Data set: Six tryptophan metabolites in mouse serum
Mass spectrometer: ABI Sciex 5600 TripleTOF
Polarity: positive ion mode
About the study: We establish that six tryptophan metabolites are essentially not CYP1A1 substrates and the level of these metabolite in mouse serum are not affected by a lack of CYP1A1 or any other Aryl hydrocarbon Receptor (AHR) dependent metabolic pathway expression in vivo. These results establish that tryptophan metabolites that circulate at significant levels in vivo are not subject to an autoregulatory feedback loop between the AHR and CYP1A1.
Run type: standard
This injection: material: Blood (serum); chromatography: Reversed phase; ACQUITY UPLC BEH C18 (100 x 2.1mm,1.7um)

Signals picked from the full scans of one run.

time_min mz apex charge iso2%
8.42 171.990 1.1e2 - -
8.42 128.107 1.1e2 - -
8.42 129.053 9.7e1 - -
8.42 123.964 8.6e1 - -
8.42 332.280 8.4e1 - -
8.42 148.932 6.6e1 - -
8.42 77.998 6.5e1 - -
8.42 235.133 6.0e1 - -
8.46 436.343 1.1e2 - -
8.46 127.038 9.6e1 - -
8.46 249.109 9.2e1 - -
8.46 80.050 8.5e1 - -
8.46 72.081 6.3e1 - -
8.46 59.049 4.8e1 - -
8.46 120.969 4.3e1 - -
8.51 250.185 7.5e1 - -
8.51 215.124 6.0e1 - -
8.51 375.849 5.1e1 - -
8.55 192.934 5.0e1 - -
8.55 121.100 4.0e1 - -
8.59 56.049 2.8e1 - -
8.63 331.209 7.9e2 1 -
8.63 309.227 1.6e2 - -
8.63 536.165 5.9e1 - -
8.63 142.964 4.8e1 - -
8.63 279.119 3.5e1 - -
8.68 291.156 1.2e2 - -
8.68 377.094 1.2e2 - -
8.68 787.599 9.3e1 - -
8.68 481.264 8.8e1 - -
8.68 209.116 8.0e1 - -
8.68 329.193 7.6e1 - -
8.68 167.106 7.5e1 - -
8.68 285.880 7.4e1 - -
8.68 101.963 5.9e1 - -
8.68 279.158 5.8e1 - -
8.68 288.923 5.8e1 - -
8.72 140.068 7.2e2 - -
8.72 184.115 5.5e2 - -
8.72 191.104 2.9e2 - -
8.72 217.956 2.7e2 - -
8.72 384.310 2.7e2 - -
8.72 241.884 2.5e2 - -
8.72 235.171 2.1e2 - -
8.72 277.107 1.7e2 - -
8.72 119.086 1.4e2 - -
8.72 251.126 1.2e2 - -
8.72 204.099 1.1e2 - -
8.72 245.078 1.1e2 - -
8.72 191.936 1.1e2 - -
8.72 417.209 1.0e2 - -
8.72 348.886 8.4e1 - -
8.72 211.095 7.3e1 - -
8.72 314.147 7.1e1 - -
8.72 125.060 6.7e1 - -
8.72 107.085 5.2e1 - -
8.72 226.952 3.4e1 - -
8.76 130.966 1.2e3 - -
8.76 257.145 1.5e2 - -
8.76 138.977 7.9e1 - -
8.76 262.858 5.4e1 - -
8.76 197.117 5.4e1 - -
8.76 309.171 5.3e1 - -
8.81 219.100 4.0e1 - -
8.81 201.073 3.4e1 - -
8.85 445.122 6.8e1 - -
8.85 293.135 5.4e1 - -
8.85 263.127 4.6e1 - -
8.85 273.110 4.5e1 - -
8.85 225.912 4.5e1 - -
8.89 301.162 1.1e2 - -
8.89 233.115 7.0e1 - -
8.89 310.112 5.7e1 - -
8.89 247.095 4.9e1 - -
8.89 255.121 4.2e1 - -
8.94 417.166 3.4e2 - -
8.94 295.853 5.7e1 - -
8.94 137.060 4.1e1 - -
8.94 175.111 3.0e1 - -
8.98 363.074 1.4e2 - -
8.98 293.133 1.3e2 - -
8.98 292.105 1.0e2 - -
8.98 179.105 8.4e1 - -
8.98 327.081 7.4e1 - -
8.98 229.142 7.2e1 - -
8.98 386.155 7.2e1 - -
8.98 160.962 7.0e1 - -
8.98 185.081 6.5e1 - -
8.98 313.883 5.9e1 - -
8.98 179.068 5.6e1 - -
8.98 157.968 5.5e1 - -
8.98 102.091 4.8e1 - -
8.98 385.184 4.3e1 - -
8.98 74.060 3.6e1 - -
9.02 276.121 3.6e1 - -
9.02 80.050 3.6e1 - -
9.07 207.100 1.3e2 - -
9.07 436.342 1.2e2 - -
9.07 241.104 1.1e2 - -
9.07 141.070 1.1e2 - -
